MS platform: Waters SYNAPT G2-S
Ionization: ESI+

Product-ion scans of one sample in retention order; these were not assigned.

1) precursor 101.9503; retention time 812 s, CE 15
100.244 100

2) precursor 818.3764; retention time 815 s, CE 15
327.184 17
430.713 24
488.924 22
527.460 30
543.620 24
547.802 57
575.604 25
583.385 24
635.091 30
646.633 23
650.110 43
659.775 100
660.378 28
664.178 26
664.225 22
668.868 17
669.631 26
683.781 23
706.570 22
721.951 21
755.515 24

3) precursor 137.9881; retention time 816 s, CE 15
117.056 49
117.063 56
118.089 33
121.940 53
132.010 58
132.967 100

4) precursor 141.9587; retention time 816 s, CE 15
102.015 28
105.118 19
106.942 8
107.039 100
125.888 9

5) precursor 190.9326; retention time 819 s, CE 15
107.048 52
107.959 76
132.898 100
148.089 72

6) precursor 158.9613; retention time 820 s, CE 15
101.915 39
105.039 44
107.999 46
111.085 37
112.845 49
113.964 78
116.051 34
121.019 54
150.185 46
152.043 56
156.879 37
157.033 100

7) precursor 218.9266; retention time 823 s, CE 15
108.963 8
111.003 8
115.056 8
118.920 29
120.953 6
128.064 6
133.910 17
136.930 8
138.957 4
138.963 15
139.960 6
142.066 8
143.071 10
144.866 6
158.922 7
176.918 16
186.946 100
195.045 6
195.143 6
198.885 8

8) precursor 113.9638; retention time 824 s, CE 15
105.065 100
106.645 55
107.182 87
107.250 71
107.628 52
112.076 94
112.420 55

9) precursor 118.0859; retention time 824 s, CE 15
118.087 100

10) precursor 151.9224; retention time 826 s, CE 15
111.967 37
112.966 25
113.965 100

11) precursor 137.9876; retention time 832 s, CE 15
104.113 100
108.314 56
110.391 72
117.592 59
118.546 50
118.613 84
123.326 75
123.898 59
135.605 52

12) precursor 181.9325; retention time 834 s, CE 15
103.008 100
113.963 97
155.053 44
164.036 49

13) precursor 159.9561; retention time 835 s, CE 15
106.088 64
108.025 45
109.914 43
114.091 100
120.155 55
125.845 36
137.816 36
144.910 38

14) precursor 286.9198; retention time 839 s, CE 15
108.974 16
111.894 57
117.977 19
127.865 18
128.115 11
129.902 21
130.910 14
140.995 12
153.903 14
157.900 12
166.933 11
171.136 21
171.855 16
175.983 37
190.927 11
192.872 19
198.930 20
209.873 100
210.884 14
227.883 50
231.875 16
268.913 18

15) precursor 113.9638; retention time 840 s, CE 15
108.321 86
109.735 39
112.449 100

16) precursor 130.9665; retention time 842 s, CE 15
128.002 100

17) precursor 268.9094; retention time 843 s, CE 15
112.901 43
116.919 45
121.063 45
132.907 100
133.913 30
138.818 33
149.905 45
153.018 41
166.933 100
168.929 29
173.907 38
179.201 38
184.942 38
187.874 38
191.971 42
197.082 30
204.251 74
204.888 30
218.162 35
225.834 67
229.976 70
243.860 36

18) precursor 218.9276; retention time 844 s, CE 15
115.051 33
116.952 42
118.920 88
118.925 62
121.954 29
130.909 44
130.977 33
133.910 73
138.961 27
151.918 31
151.925 38
153.061 32
159.956 40
173.094 42
183.777 67
183.846 40
183.870 100
189.793 62
196.095 31
210.877 50
217.090 50

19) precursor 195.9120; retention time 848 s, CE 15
110.967 54
112.957 86
113.966 71
114.975 45
120.955 94
126.010 49
138.945 63
140.953 46
141.816 66
141.988 51
143.926 43
148.848 43
155.190 100
160.988 91
179.129 91
183.883 69
189.799 74
193.880 46

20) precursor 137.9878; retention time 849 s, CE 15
113.983 100

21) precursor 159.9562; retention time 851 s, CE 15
102.948 83
103.011 39
103.872 42
105.086 83
109.103 100
115.056 64
115.083 78
131.969 47
146.024 53
147.068 42

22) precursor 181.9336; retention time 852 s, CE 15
136.935 100
143.254 44
143.900 59
146.806 56
155.542 94
156.473 59

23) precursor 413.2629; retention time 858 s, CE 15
110.061 50
207.879 40
217.865 32
247.840 77
248.817 35
251.816 37
264.798 31
266.835 32
267.845 100
268.798 39
271.741 35
285.936 40
292.778 65
294.832 61
301.844 30
311.836 94
316.842 44
331.826 65
352.834 29
354.762 31
375.843 52
389.865 35

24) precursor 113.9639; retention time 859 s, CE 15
100.641 43
106.234 100
106.279 56
107.089 63
109.034 51
109.807 40
110.610 44

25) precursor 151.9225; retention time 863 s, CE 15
101.351 68
107.940 100
108.757 51
113.283 37
113.965 85
120.863 73
127.333 37
128.178 66
141.332 68
142.483 66
145.729 39

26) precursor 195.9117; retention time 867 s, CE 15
102.944 47
104.073 28
109.948 100
118.920 72
122.943 49
131.093 39
132.994 30
136.929 33
137.838 49
137.958 30
138.965 44
143.896 39
150.082 58
150.152 46
150.971 42
156.919 32
159.938 72
178.914 30
188.960 32
193.141 28

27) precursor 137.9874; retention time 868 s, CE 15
111.055 62
112.822 53
114.056 91
120.328 100

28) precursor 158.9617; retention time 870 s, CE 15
114.119 91
134.093 100
135.945 64

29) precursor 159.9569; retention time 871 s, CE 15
104.069 100
117.068 41
136.099 28
143.068 58
147.869 43
147.925 34

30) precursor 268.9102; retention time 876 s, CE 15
102.946 41
124.079 56
128.893 40
132.903 80
132.908 55
140.100 73
148.195 40
149.872 81
170.922 42
175.052 38
177.997 50
185.884 42
194.093 44
196.004 100
209.177 71
209.866 69
210.877 67
215.017 54
217.063 40
238.825 48
251.078 67
265.833 46

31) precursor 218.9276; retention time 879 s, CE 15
114.959 29
116.060 38
116.976 44
118.921 100
127.053 26
136.930 58
138.965 28
159.833 40
203.139 32

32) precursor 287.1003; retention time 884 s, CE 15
111.892 22
132.906 34
156.889 15
157.895 14
182.920 21
192.871 22
207.847 33
209.861 16
209.874 100
210.874 31
210.881 32
210.930 23
211.860 19
211.883 22
214.978 19
225.083 16
227.886 22
229.869 15
230.893 19
231.825 19
264.804 26
268.913 16

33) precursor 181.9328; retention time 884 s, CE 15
100.936 100
106.945 81
150.009 71

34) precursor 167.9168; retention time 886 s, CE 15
134.993 100

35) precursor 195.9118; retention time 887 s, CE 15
108.117 92
110.911 53
116.889 69
120.954 100
123.098 61
133.880 72
136.933 89
154.971 53
155.071 44
157.983 58
160.105 67
173.078 50
193.766 89

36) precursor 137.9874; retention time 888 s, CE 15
113.238 49
114.618 47
119.640 100

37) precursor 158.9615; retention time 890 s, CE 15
101.008 35
126.165 100
130.064 41
130.088 28
155.894 81

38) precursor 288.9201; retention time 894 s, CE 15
112.111 30
129.901 21
139.910 41
149.157 38
149.904 29
150.913 32
172.864 26
183.902 25
190.933 34
196.150 28
198.935 21
204.934 56
205.861 34
205.880 41
212.867 28
214.868 25
219.899 31
230.877 32
233.106 100
254.838 31

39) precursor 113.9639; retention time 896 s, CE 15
105.756 79
107.052 86
107.977 100

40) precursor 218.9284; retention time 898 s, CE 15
102.925 31
115.056 31
118.920 33
118.925 43
132.954 23
136.931 100
143.075 47
150.825 47
150.964 25
151.922 44
165.854 45
187.858 34
189.787 48
